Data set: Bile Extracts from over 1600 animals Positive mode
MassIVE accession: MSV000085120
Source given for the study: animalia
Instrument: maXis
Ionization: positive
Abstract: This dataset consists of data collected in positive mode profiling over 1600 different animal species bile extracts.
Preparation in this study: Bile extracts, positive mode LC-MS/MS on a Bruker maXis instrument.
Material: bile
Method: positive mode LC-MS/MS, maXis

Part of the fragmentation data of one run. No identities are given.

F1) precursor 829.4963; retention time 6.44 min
• 184.0720 → 1.3
• 210.0431 → 0.8
• 292.2260 → 0.5
• 763.3858 → 0.6
• 763.4348 → 1.3
• 771.4843 → 0.8
• 772.5049 → 0.7
• 826.4150 → 1.3
• 827.4026 → 0.8
• 829.4932 → 100.0

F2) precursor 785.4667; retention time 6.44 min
• 103.0335 → 0.7
• 105.0414 → 0.5
• 124.9940 → 0.7
• 131.0698 → 0.5
• 184.0710 → 10.0
• 185.0727 → 0.6
• 719.3506 → 0.6
• 727.4498 → 1.4
• 728.4689 → 1.3
• 785.4644 → 100.0

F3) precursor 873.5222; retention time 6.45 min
• 103.0367 → 1.0
• 291.2293 → 1.7
• 807.3644 → 0.9
• 807.4573 → 3.2
• 808.4667 → 1.5
• 815.5218 → 1.4
• 870.3915 → 1.4
• 870.4417 → 2.0
• 871.4606 → 1.3
• 873.5205 → 100.0

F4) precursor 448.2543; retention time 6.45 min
• 97.0588 → 58.0
• 103.0384 → 47.3
• 121.0655 → 100.0
• 122.0584 → 55.3
• 247.2005 → 88.0
• 271.1497 → 66.7
• 303.2266 → 49.3
• 345.1431 → 56.0
• 397.1509 → 52.7
• 420.2128 → 49.3

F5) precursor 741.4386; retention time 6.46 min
• 103.0375 → 0.8
• 104.0414 → 0.6
• 292.2272 → 0.6
• 683.4308 → 2.0
• 684.4454 → 0.8
• 741.4368 → 100.0

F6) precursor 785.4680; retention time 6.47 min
• 147.0676 → 0.8
• 184.0706 → 17.1
• 185.0743 → 0.8
• 291.2400 → 0.8
• 719.3617 → 1.2
• 719.4073 → 1.8
• 727.4599 → 2.0
• 728.4698 → 0.7
• 782.3809 → 0.8
• 785.4643 → 100.0

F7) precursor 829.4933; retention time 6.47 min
• 103.0409 → 1.3
• 184.0708 → 2.7
• 226.9540 → 1.0
• 292.2210 → 1.5
• 763.4118 → 2.6
• 771.4884 → 1.6
• 825.5433 → 1.3
• 826.3878 → 2.2
• 827.3924 → 2.0
• 829.4903 → 100.0

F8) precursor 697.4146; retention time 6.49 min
• 220.0979 → 0.6
• 244.9756 → 0.6
• 288.8818 → 0.7
• 292.2274 → 0.6
• 368.0107 → 0.6
• 433.2076 → 0.8
• 525.2033 → 0.6
• 639.4059 → 4.4
• 640.4246 → 2.1
• 697.4101 → 100.0

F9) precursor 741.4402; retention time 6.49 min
• 135.0798 → 1.2
• 147.0711 → 1.1
• 198.1819 → 1.0
• 389.1776 → 1.0
• 602.3050 → 1.1
• 603.2742 → 0.9
• 683.4124 → 3.2
• 684.4434 → 1.6
• 738.7513 → 0.9
• 741.4411 → 100.0

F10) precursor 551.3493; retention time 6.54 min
• 144.0410 → 2.4
• 161.1401 → 2.6
• 184.0721 → 14.0
• 188.0614 → 3.3
• 207.9934 → 2.5
• 341.2983 → 3.9
• 461.2466 → 2.4
• 462.2429 → 3.2
• 463.2345 → 2.4
• 551.3544 → 100.0

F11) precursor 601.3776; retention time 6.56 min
• 133.1011 → 5.6
• 145.1029 → 7.0
• 159.1180 → 17.3
• 163.0003 → 9.9
• 198.9734 → 7.0
• 199.0189 → 100.0
• 200.0271 → 7.9
• 217.0312 → 78.5
• 218.0320 → 7.6
• 367.3376 → 12.0

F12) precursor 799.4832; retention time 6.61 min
• 135.0016 → 5.1
• 164.9222 → 5.0
• 184.0669 → 18.3
• 305.2222 → 7.6
• 354.9406 → 4.4
• 538.3212 → 4.6
• 560.2695 → 5.2
• 623.3666 → 5.6
• 796.3972 → 5.7
• 799.4844 → 100.0

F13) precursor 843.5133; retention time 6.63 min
• 158.9618 → 4.6
• 184.0650 → 14.9
• 187.1367 → 3.5
• 210.0410 → 3.5
• 265.2705 → 4.0
• 418.9921 → 4.1
• 840.3273 → 3.5
• 840.4319 → 5.5
• 841.4025 → 6.4
• 843.5126 → 100.0

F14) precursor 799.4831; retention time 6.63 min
• 135.0007 → 4.7
• 155.0419 → 3.9
• 184.0710 → 33.3
• 185.0733 → 6.5
• 200.9493 → 3.7
• 234.9394 → 3.9
• 698.8273 → 4.2
• 796.3771 → 3.9
• 797.3959 → 4.5
• 799.4819 → 100.0

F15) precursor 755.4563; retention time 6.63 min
• 184.0715 → 20.2
• 210.0229 → 4.8
• 285.1507 → 4.3
• 318.1008 → 4.5
• 373.1075 → 4.8
• 548.1837 → 4.3
• 560.2843 → 5.0
• 623.3444 → 7.0
• 625.3578 → 4.4
• 755.4615 → 100.0

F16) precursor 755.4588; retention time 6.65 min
• 103.0422 → 4.5
• 104.1066 → 5.4
• 104.9955 → 4.2
• 131.0823 → 4.0
• 184.0703 → 34.6
• 296.9886 → 4.4
• 360.0562 → 4.2
• 552.4999 → 4.0
• 623.3417 → 4.4
• 755.4583 → 100.0

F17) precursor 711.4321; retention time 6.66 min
• 164.9115 → 3.7
• 184.0765 → 3.7
• 286.9727 → 5.2
• 591.1555 → 4.2
• 624.3721 → 3.5
• 635.2867 → 3.6
• 653.3621 → 3.4
• 653.4213 → 5.9
• 708.3472 → 3.4
• 711.4260 → 100.0

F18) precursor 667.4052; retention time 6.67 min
• 110.9644 → 5.6
• 130.0865 → 6.1
• 184.0775 → 10.5
• 266.9343 → 5.5
• 549.2568 → 5.7
• 609.4042 → 6.4
• 622.0385 → 14.3
• 623.1751 → 7.0
• 624.3372 → 6.6
• 667.3977 → 100.0

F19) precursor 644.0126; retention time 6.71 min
• 103.0430 → 7.1
• 165.0971 → 10.3
• 199.0228 → 18.6
• 226.1491 → 6.5
• 434.2172 → 10.0
• 467.3602 → 6.9
• 469.3580 → 100.0
• 470.3507 → 34.8
• 471.3408 → 7.9
• 641.3932 → 9.4

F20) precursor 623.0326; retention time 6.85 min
• 331.9492 → 11.4
• 393.9718 → 23.2
• 413.9751 → 17.8
• 415.9747 → 13.7
• 455.9895 → 16.2
• 475.9938 → 22.2
• 477.9829 → 28.2
• 540.0052 → 100.0
• 558.0209 → 27.9
• 623.0337 → 81.3

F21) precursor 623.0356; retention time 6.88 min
• 331.9528 → 16.1
• 393.9721 → 20.5
• 413.9760 → 15.0
• 415.9665 → 14.2
• 455.9827 → 25.2
• 475.9931 → 24.4
• 477.9882 → 38.4
• 540.0053 → 90.7
• 558.0190 → 36.4
• 623.0344 → 100.0

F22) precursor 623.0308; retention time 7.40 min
• 331.9548 → 16.7
• 393.9707 → 29.4
• 413.9665 → 17.7
• 415.9687 → 17.9
• 455.9863 → 21.7
• 475.9947 → 22.3
• 477.9846 → 43.3
• 540.0060 → 98.0
• 558.0196 → 30.9
• 623.0331 → 100.0

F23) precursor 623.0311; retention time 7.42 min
• 393.9732 → 24.1
• 413.9792 → 15.5
• 415.9679 → 12.9
• 455.9803 → 19.7
• 475.9952 → 28.0
• 477.9857 → 39.7
• 540.0083 → 100.0
• 541.0063 → 12.3
• 558.0130 → 30.2
• 623.0327 → 86.9

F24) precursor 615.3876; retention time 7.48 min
• 131.0833 → 11.5
• 145.0965 → 6.3
• 159.1148 → 10.6
• 181.0083 → 11.7
• 199.0208 → 100.0
• 200.0273 → 10.5
• 217.0312 → 77.8
• 218.0340 → 11.7
• 367.3285 → 24.2
• 615.3835 → 17.0

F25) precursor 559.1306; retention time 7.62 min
• 149.0069 → 2.3
• 158.9553 → 2.8
• 163.0405 → 2.5
• 223.0706 → 3.2
• 559.1298 → 100.0

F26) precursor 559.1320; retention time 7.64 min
• 135.0026 → 4.7
• 149.1352 → 4.6
• 158.9651 → 7.1
• 303.0150 → 5.2
• 437.8786 → 4.4
• 556.2945 → 5.3
• 559.1360 → 100.0

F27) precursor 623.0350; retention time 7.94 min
• 393.9436 → 14.6
• 393.9738 → 27.1
• 415.9780 → 17.2
• 455.9914 → 28.3
• 475.9900 → 41.2
• 477.9875 → 55.8
• 540.0070 → 100.0
• 540.9897 → 17.8
• 558.0161 → 44.1
• 623.0312 → 97.1

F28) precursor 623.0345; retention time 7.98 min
• 331.9522 → 18.4
• 393.9682 → 26.6
• 413.9833 → 23.3
• 415.9758 → 21.4
• 455.9818 → 24.6
• 475.9969 → 33.6
• 477.9883 → 38.7
• 540.0054 → 94.4
• 558.0194 → 34.2
• 623.0350 → 100.0

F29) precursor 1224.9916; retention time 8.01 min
• 423.3205 → 100.0
• 424.3244 → 25.7
• 425.3336 → 4.1
• 441.3320 → 30.7
• 442.3336 → 10.7
• 464.3483 → 6.8

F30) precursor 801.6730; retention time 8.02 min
• 184.0708 → 100.0
• 185.0750 → 14.0
• 200.9546 → 8.1
• 216.9229 → 3.9
• 330.2285 → 3.8
• 383.3125 → 3.9
• 401.2710 → 10.8
• 401.3365 → 49.3
• 402.3475 → 7.0
• 459.2503 → 4.8

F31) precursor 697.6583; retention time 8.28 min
• 146.9829 → 5.7
• 184.0724 → 39.0
• 217.9944 → 5.1
• 286.9393 → 5.7
• 360.2328 → 5.5
• 360.3203 → 100.0
• 361.3241 → 34.2
• 362.3275 → 5.9
• 514.4514 → 13.1
• 560.2789 → 6.8

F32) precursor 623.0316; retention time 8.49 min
• 289.9467 → 21.1
• 393.9744 → 30.3
• 413.9778 → 22.5
• 455.9900 → 21.1
• 475.9961 → 26.0
• 477.9928 → 37.2
• 540.0017 → 93.2
• 541.0066 → 18.7
• 558.0172 → 39.9
• 623.0325 → 100.0

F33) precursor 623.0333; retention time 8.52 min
• 393.9693 → 24.7
• 413.9791 → 16.6
• 415.9659 → 19.4
• 455.9842 → 27.1
• 475.9854 → 24.8
• 477.9890 → 37.6
• 539.9374 → 14.9
• 540.0056 → 100.0
• 558.0068 → 24.1
• 623.0386 → 60.0

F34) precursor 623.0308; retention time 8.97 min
• 216.9166 → 21.6
• 226.9527 → 21.7
• 393.9664 → 22.5
• 413.9755 → 14.7
• 415.9678 → 16.6
• 457.9865 → 16.1
• 476.0043 → 23.7
• 477.9940 → 29.2
• 540.0035 → 100.0
• 558.0093 → 29.7

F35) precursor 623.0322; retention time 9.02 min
• 158.9618 → 28.5
• 200.9476 → 19.5
• 216.9172 → 30.9
• 226.9506 → 43.2
• 393.9633 → 30.3
• 475.9898 → 20.1
• 477.9856 → 31.5
• 540.0118 → 82.1
• 558.0076 → 31.6
• 623.0328 → 100.0

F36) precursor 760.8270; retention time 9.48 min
• 158.9571 → 13.2
• 162.0400 → 15.1
• 184.0754 → 17.7
• 200.9516 → 24.2
• 216.9224 → 85.4
• 218.9233 → 27.8
• 226.9480 → 100.0
• 352.8877 → 20.7
• 354.9050 → 9.3
• 420.8857 → 13.6

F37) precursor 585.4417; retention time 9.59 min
• 134.9982 → 9.5
• 158.9589 → 10.2
• 175.0352 → 8.5
• 184.8885 → 6.4
• 216.9223 → 11.9
• 226.9140 → 8.3
• 226.9485 → 18.2
• 244.9773 → 7.2
• 529.3857 → 16.9
• 585.4441 → 100.0

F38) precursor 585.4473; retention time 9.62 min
• 134.9958 → 6.2
• 158.9596 → 20.9
• 176.0793 → 7.1
• 184.8788 → 9.9
• 200.9482 → 8.4
• 226.9385 → 18.6
• 250.1699 → 7.3
• 529.3737 → 7.3
• 530.4045 → 9.7
• 585.4495 → 100.0

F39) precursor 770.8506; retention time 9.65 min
• 158.9624 → 13.7
• 184.8812 → 4.6
• 200.9526 → 9.7
• 226.9506 → 100.0
• 227.9537 → 4.9
• 294.9114 → 5.1
• 294.9326 → 6.4
• 362.9275 → 17.5
• 430.9090 → 5.5
• 488.8573 → 5.3

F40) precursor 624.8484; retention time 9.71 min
• 158.9618 → 20.6
• 216.9213 → 35.3
• 226.9482 → 46.0
• 352.8988 → 8.9
• 475.9847 → 9.5
• 539.9633 → 13.0
• 540.0037 → 12.7
• 558.0213 → 12.1
• 622.0251 → 100.0
• 623.0351 → 22.3

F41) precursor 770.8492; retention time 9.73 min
• 158.9595 → 17.7
• 174.9790 → 3.3
• 200.9042 → 3.4
• 216.9201 → 4.7
• 226.9059 → 7.6
• 226.9492 → 100.0
• 228.9629 → 3.6
• 294.9375 → 8.3
• 362.9235 → 21.4
• 430.8921 → 8.7

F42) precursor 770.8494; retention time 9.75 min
• 158.9645 → 15.2
• 184.0736 → 3.6
• 200.9480 → 9.1
• 216.9169 → 9.3
• 226.9505 → 100.0
• 227.9550 → 4.2
• 270.9706 → 3.6
• 294.9355 → 8.7
• 362.9192 → 12.8
• 430.9159 → 7.4

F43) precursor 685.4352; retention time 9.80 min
• 685.4355 → 100.0

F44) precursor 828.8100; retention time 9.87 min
• 158.9629 → 19.2
• 200.9452 → 8.2
• 216.9183 → 27.0
• 218.9085 → 13.2
• 226.9482 → 100.0
• 352.9033 → 13.4
• 362.9299 → 11.0
• 420.8805 → 12.0
• 422.8880 → 11.6
• 430.9176 → 7.3

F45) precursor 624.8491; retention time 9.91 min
• 158.9553 → 13.4
• 200.9469 → 6.8
• 216.9202 → 21.8
• 218.9219 → 8.4
• 226.9501 → 44.3
• 477.9878 → 6.5
• 540.0137 → 11.3
• 558.0245 → 6.1
• 622.0312 → 100.0
• 623.0323 → 17.1

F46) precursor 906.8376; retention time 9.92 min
• 158.9666 → 18.5
• 216.9262 → 11.3
• 226.9509 → 100.0
• 227.9482 → 8.6
• 294.9405 → 17.3
• 362.9282 → 33.1
• 430.8689 → 14.1
• 430.9179 → 33.1
• 472.8846 → 7.9
• 566.8719 → 7.2

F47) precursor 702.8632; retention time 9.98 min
• 158.9640 → 24.6
• 226.8837 → 3.6
• 226.9517 → 100.0
• 294.9417 → 4.4
• 362.9276 → 11.6
• 430.9196 → 3.6

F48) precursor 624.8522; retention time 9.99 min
• 149.0213 → 7.0
• 158.9634 → 26.1
• 200.9463 → 7.5
• 216.9214 → 30.0
• 226.9529 → 50.9
• 475.9995 → 7.4
• 539.9849 → 18.2
• 621.9076 → 6.2
• 622.0306 → 100.0
• 623.0359 → 21.1

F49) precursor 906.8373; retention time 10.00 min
• 158.9612 → 11.3
• 216.9244 → 3.8
• 226.9505 → 100.0
• 294.9392 → 8.8
• 298.0164 → 3.8
• 362.9247 → 23.1
• 430.9148 → 16.0
• 498.8541 → 4.0
• 498.8959 → 4.8
• 625.4920 → 3.6

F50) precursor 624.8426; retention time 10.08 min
• 158.9610 → 32.9
• 216.9177 → 43.0
• 226.9491 → 55.0
• 331.9468 → 8.0
• 475.9907 → 10.4
• 477.9894 → 10.4
• 540.0054 → 27.6
• 622.0241 → 100.0
• 622.9764 → 12.5
• 623.0391 → 18.8

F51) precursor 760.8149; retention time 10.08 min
• 158.9553 → 17.0
• 184.0700 → 7.6
• 200.9569 → 15.5
• 216.9155 → 48.9
• 218.9154 → 21.7
• 226.9486 → 100.0
• 280.9803 → 7.4
• 352.8880 → 14.6
• 354.8029 → 7.5
• 354.8927 → 11.7

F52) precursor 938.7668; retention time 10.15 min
• 158.9647 → 13.4
• 200.9536 → 8.9
• 216.9195 → 12.5
• 226.9496 → 100.0
• 270.9808 → 23.6
• 294.9374 → 8.2
• 311.0216 → 9.0
• 362.9102 → 14.2
• 430.9140 → 9.1
• 442.8794 → 8.6

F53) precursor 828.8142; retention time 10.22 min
• 158.9634 → 9.9
• 200.9534 → 10.0
• 216.9232 → 39.4
• 218.9187 → 18.6
• 226.9524 → 100.0
• 294.9363 → 10.7
• 352.9070 → 23.5
• 354.8669 → 13.0
• 362.9294 → 14.4
• 488.8801 → 10.6

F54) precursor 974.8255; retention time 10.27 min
• 226.9521 → 100.0
• 227.9556 → 6.7
• 294.9368 → 24.9
• 362.9227 → 34.4
• 430.9129 → 28.7
• 498.9078 → 11.3
• 566.8873 → 5.7
• 634.8726 → 7.4
• 907.7876 → 8.5
• 908.7863 → 7.6

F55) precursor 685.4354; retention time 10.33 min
• 134.9820 → 5.7
• 135.0031 → 6.6
• 158.9647 → 19.5
• 216.9109 → 12.3
• 225.0443 → 5.5
• 226.9528 → 39.8
• 239.0823 → 6.5
• 239.1032 → 6.6
• 345.0919 → 5.8
• 685.4386 → 100.0

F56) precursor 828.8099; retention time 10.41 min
• 158.9619 → 22.9
• 200.9483 → 12.3
• 216.9217 → 34.1
• 218.9200 → 27.7
• 226.9507 → 100.0
• 294.9357 → 12.2
• 352.8865 → 12.2
• 352.9185 → 10.3
• 362.9321 → 15.6
• 420.8892 → 18.8

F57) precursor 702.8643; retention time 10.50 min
• 158.9632 → 34.1
• 226.9501 → 100.0
• 227.9557 → 4.4
• 228.9598 → 3.6
• 294.9379 → 8.8
• 362.8923 → 4.3
• 362.9222 → 10.3
• 430.9171 → 4.7

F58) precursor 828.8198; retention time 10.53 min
• 158.9387 → 11.0
• 158.9619 → 27.1
• 200.9479 → 25.9
• 216.9221 → 35.3
• 226.9508 → 100.0
• 294.9427 → 10.6
• 352.9035 → 15.4
• 362.9401 → 11.3
• 420.8839 → 11.7
• 430.9078 → 9.2

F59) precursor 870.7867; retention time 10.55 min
• 158.9637 → 9.8
• 200.9568 → 8.1
• 226.9498 → 100.0
• 270.9611 → 6.6
• 294.9363 → 9.6
• 336.9277 → 11.8
• 362.9268 → 18.0
• 430.9099 → 11.0
• 460.8751 → 10.3
• 498.9035 → 6.2

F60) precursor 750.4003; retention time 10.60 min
• 134.9988 → 10.8
• 216.9158 → 13.0
• 226.9482 → 27.6
• 709.3806 → 100.0
• 710.3292 → 18.4
• 710.3834 → 60.6
• 711.3844 → 65.3
• 712.3384 → 11.6
• 712.3847 → 23.8
• 750.3920 → 11.3

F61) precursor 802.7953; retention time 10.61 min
• 158.9619 → 24.8
• 200.9091 → 8.1
• 200.9378 → 11.5
• 226.9020 → 11.5
• 226.9502 → 100.0
• 270.9796 → 12.6
• 294.9338 → 13.1
• 362.9031 → 17.6
• 392.8680 → 10.3
• 430.9102 → 13.5

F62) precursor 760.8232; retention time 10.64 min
• 135.0038 → 8.6
• 158.9624 → 19.4
• 175.0107 → 6.0
• 184.0658 → 12.4
• 200.9467 → 11.5
• 216.9191 → 36.2
• 218.9145 → 9.4
• 226.9484 → 100.0
• 352.8873 → 8.1
• 404.9760 → 7.8

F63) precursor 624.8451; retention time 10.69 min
• 158.9658 → 23.1
• 200.9510 → 7.4
• 216.9189 → 27.6
• 218.9221 → 11.5
• 226.9492 → 21.0
• 540.0048 → 14.7
• 558.0122 → 7.8
• 621.9396 → 11.1
• 622.0305 → 100.0
• 623.0351 → 22.4

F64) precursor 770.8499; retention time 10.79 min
• 158.9633 → 16.2
• 226.9498 → 100.0
• 227.9572 → 3.4
• 294.9337 → 6.6
• 362.9219 → 14.1
• 430.9177 → 8.6

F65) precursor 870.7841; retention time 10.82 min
• 135.0096 → 5.3
• 158.9650 → 11.7
• 226.9489 → 100.0
• 227.9552 → 8.5
• 270.9700 → 15.3
• 362.9147 → 19.3
• 392.8869 → 6.1
• 430.8486 → 5.5
• 430.9063 → 22.4
• 498.9226 → 5.6

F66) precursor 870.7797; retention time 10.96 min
• 159.0016 → 5.9
• 162.0479 → 6.7
• 226.9494 → 100.0
• 256.9593 → 5.6
• 258.9073 → 7.1
• 294.9403 → 9.6
• 362.9006 → 6.0
• 362.9302 → 17.8
• 430.9112 → 7.7
• 528.8621 → 11.9

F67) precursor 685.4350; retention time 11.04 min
• 135.0031 → 8.7
• 158.9583 → 16.8
• 216.9110 → 5.1
• 226.9560 → 6.3
• 243.9520 → 6.2
• 299.1192 → 6.0
• 345.2342 → 7.3
• 619.5372 → 5.1
• 685.4388 → 100.0

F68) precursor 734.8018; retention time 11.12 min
• 158.9271 → 4.0
• 158.9674 → 22.0
• 226.9481 → 100.0
• 227.9615 → 3.9
• 256.9496 → 4.5
• 270.9922 → 4.3
• 294.9238 → 3.8
• 322.9649 → 3.8
• 362.9338 → 10.8
• 566.8860 → 4.4

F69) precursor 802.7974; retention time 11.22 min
• 158.9562 → 17.6
• 177.0709 → 7.7
• 226.9492 → 100.0
• 256.9605 → 9.0
• 270.9733 → 6.0
• 362.9187 → 12.1
• 363.9135 → 6.0
• 392.8690 → 7.9
• 430.9129 → 7.4
• 799.7147 → 8.6

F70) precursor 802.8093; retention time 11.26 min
• 158.9650 → 29.7
• 200.9534 → 11.3
• 226.9111 → 12.6
• 226.9518 → 100.0
• 256.9630 → 8.1
• 270.9710 → 8.8
• 294.9416 → 8.6
• 362.9313 → 21.1
• 392.8832 → 6.7
• 430.9253 → 10.8

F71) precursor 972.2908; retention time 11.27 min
• 158.9682 → 7.2
• 226.9512 → 100.0
• 294.8787 → 4.8
• 294.9415 → 8.4
• 362.9258 → 26.4
• 363.9311 → 4.2
• 430.9153 → 43.9
• 498.8968 → 14.1
• 566.8884 → 9.9
• 907.7570 → 4.2

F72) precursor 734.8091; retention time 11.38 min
• 120.9873 → 7.2
• 135.0010 → 7.5
• 158.9333 → 12.3
• 158.9607 → 29.4
• 226.8859 → 7.4
• 226.9489 → 100.0
• 256.9582 → 16.5
• 294.9405 → 6.7
• 362.9365 → 7.3
• 430.9126 → 7.2

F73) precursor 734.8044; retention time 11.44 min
• 158.9636 → 42.5
• 177.0216 → 6.5
• 226.9492 → 100.0
• 227.9525 → 9.2
• 294.9432 → 12.9
• 324.8976 → 17.3
• 362.9291 → 15.2
• 392.8841 → 7.7
• 430.8914 → 6.9
• 670.6105 → 9.3

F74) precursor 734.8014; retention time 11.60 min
• 158.9637 → 28.5
• 191.0718 → 6.3
• 226.9519 → 100.0
• 227.9543 → 6.1
• 243.9343 → 6.1
• 260.9631 → 6.7
• 270.9758 → 6.4
• 362.8982 → 5.8
• 362.9318 → 11.0
• 670.6222 → 8.9

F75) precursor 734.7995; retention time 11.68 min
• 135.0043 → 12.2
• 158.9499 → 12.2
• 158.9630 → 16.6
• 184.9796 → 6.5
• 226.9514 → 100.0
• 255.9659 → 7.8
• 270.9780 → 12.2
• 294.9338 → 11.5
• 324.8871 → 8.6
• 362.9372 → 9.4

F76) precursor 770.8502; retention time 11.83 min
• 148.0699 → 3.1
• 158.9607 → 17.1
• 226.9493 → 100.0
• 227.9573 → 4.5
• 228.9513 → 3.4
• 294.9406 → 16.5
• 362.9266 → 15.0
• 430.9072 → 7.8

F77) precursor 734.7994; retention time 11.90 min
• 158.9147 → 8.2
• 158.9621 → 37.6
• 226.9526 → 100.0
• 227.9283 → 7.3
• 227.9554 → 7.0
• 256.9635 → 7.0
• 270.9720 → 11.3
• 294.9326 → 8.4
• 327.2355 → 8.4
• 362.9197 → 7.8

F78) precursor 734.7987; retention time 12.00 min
• 134.9997 → 9.1
• 158.9655 → 23.8
• 200.9591 → 8.7
• 226.9478 → 100.0
• 294.9085 → 7.6
• 294.9401 → 13.0
• 324.8943 → 10.5
• 325.8868 → 7.9
• 362.9292 → 9.3
• 430.9030 → 9.0

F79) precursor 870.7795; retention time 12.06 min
• 135.0013 → 14.6
• 158.9673 → 17.9
• 200.9535 → 6.7
• 226.9486 → 100.0
• 256.9444 → 6.9
• 268.9291 → 6.9
• 270.9799 → 8.1
• 294.9378 → 16.3
• 362.9242 → 15.6
• 430.9091 → 11.9

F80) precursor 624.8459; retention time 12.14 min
• 158.9613 → 29.1
• 200.9520 → 28.7
• 216.9189 → 29.5
• 218.9205 → 11.0
• 226.9507 → 37.9
• 477.9820 → 10.0
• 539.9979 → 21.7
• 621.9332 → 11.2
• 622.0296 → 100.0
• 623.0312 → 22.0

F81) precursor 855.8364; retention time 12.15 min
• 158.9644 → 12.1
• 200.9515 → 12.9
• 226.9517 → 100.0
• 243.9361 → 18.5
• 294.9366 → 9.4
• 311.9269 → 9.2
• 362.9231 → 25.5
• 379.9230 → 14.8
• 430.9119 → 8.9
• 447.9043 → 10.3

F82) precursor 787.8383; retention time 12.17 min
• 158.9184 → 9.8
• 158.9613 → 13.2
• 184.0726 → 42.7
• 200.9527 → 20.5
• 226.9512 → 100.0
• 243.9387 → 34.2
• 294.9287 → 11.6
• 310.9339 → 11.7
• 362.9260 → 18.1
• 379.9273 → 14.1

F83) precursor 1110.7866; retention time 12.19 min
• 158.9591 → 11.3
• 226.9481 → 100.0
• 294.9456 → 10.1
• 362.9243 → 45.7
• 430.9136 → 66.2
• 498.8877 → 23.6
• 566.8337 → 9.0
• 566.8837 → 17.7
• 634.8752 → 20.4
• 702.8715 → 10.7

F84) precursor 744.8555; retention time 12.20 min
• 158.9638 → 16.8
• 200.9525 → 100.0
• 226.9482 → 35.3
• 270.9827 → 12.6
• 336.9253 → 80.5
• 338.9286 → 7.3
• 362.9313 → 11.1
• 404.9171 → 29.6
• 430.9187 → 6.7
• 472.8974 → 29.0

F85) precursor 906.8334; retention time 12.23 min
• 158.9622 → 8.3
• 226.9507 → 100.0
• 294.9403 → 10.0
• 362.9232 → 37.5
• 430.9088 → 32.0
• 431.9133 → 3.5
• 498.9046 → 8.6
• 566.8864 → 6.1

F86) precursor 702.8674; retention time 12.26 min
• 158.9637 → 22.9
• 226.9507 → 100.0
• 294.9387 → 3.9
• 362.9255 → 10.7
• 430.9163 → 6.1

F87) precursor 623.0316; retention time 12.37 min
• 331.9503 → 15.0
• 393.9668 → 26.6
• 415.9662 → 21.6
• 455.9880 → 26.3
• 475.9967 → 21.3
• 477.9915 → 53.4
• 540.0079 → 100.0
• 541.0094 → 16.8
• 558.0226 → 36.0
• 623.0306 → 74.5

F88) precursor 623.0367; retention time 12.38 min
• 331.9510 → 16.4
• 393.9654 → 22.1
• 413.9744 → 13.3
• 415.9750 → 14.4
• 455.9896 → 22.2
• 475.9889 → 27.4
• 477.9902 → 54.4
• 540.0037 → 100.0
• 558.0203 → 34.9
• 623.0303 → 91.2

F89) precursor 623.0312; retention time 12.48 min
• 331.9532 → 16.9
• 393.9699 → 27.1
• 413.9759 → 13.6
• 415.9674 → 17.1
• 455.9756 → 16.7
• 475.9913 → 24.2
• 477.9903 → 40.1
• 540.0059 → 100.0
• 558.0197 → 38.5
• 623.0307 → 81.1

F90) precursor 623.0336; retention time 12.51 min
• 393.9709 → 27.0
• 413.9761 → 16.2
• 415.9743 → 16.1
• 455.9880 → 22.3
• 475.9981 → 26.0
• 477.9892 → 38.6
• 540.0070 → 100.0
• 541.0087 → 16.6
• 558.0184 → 32.9
• 623.0334 → 93.5

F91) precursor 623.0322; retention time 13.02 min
• 331.9553 → 12.9
• 393.9681 → 22.8
• 413.9743 → 13.9
• 415.9727 → 13.6
• 455.9868 → 19.2
• 475.9943 → 18.7
• 477.9892 → 39.7
• 540.0074 → 100.0
• 558.0175 → 35.1
• 623.0336 → 90.5

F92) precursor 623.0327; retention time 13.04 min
• 331.9516 → 11.3
• 393.9688 → 26.1
• 413.9796 → 15.2
• 415.9743 → 15.7
• 455.9893 → 22.9
• 475.9922 → 22.1
• 477.9892 → 36.8
• 540.0065 → 100.0
• 558.0161 → 33.6
• 623.0312 → 80.7

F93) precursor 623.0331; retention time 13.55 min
• 331.9505 → 15.0
• 393.9701 → 25.7
• 413.9767 → 14.7
• 415.9705 → 14.6
• 455.9872 → 23.5
• 475.9951 → 23.4
• 477.9889 → 45.8
• 540.0060 → 100.0
• 558.0165 → 32.1
• 623.0308 → 89.9

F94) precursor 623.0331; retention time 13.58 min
• 331.9533 → 13.9
• 393.9714 → 26.4
• 413.9734 → 14.3
• 415.9743 → 14.3
• 455.9856 → 22.1
• 475.9929 → 22.9
• 477.9888 → 42.4
• 540.0047 → 100.0
• 558.0167 → 33.6
• 623.0311 → 86.5
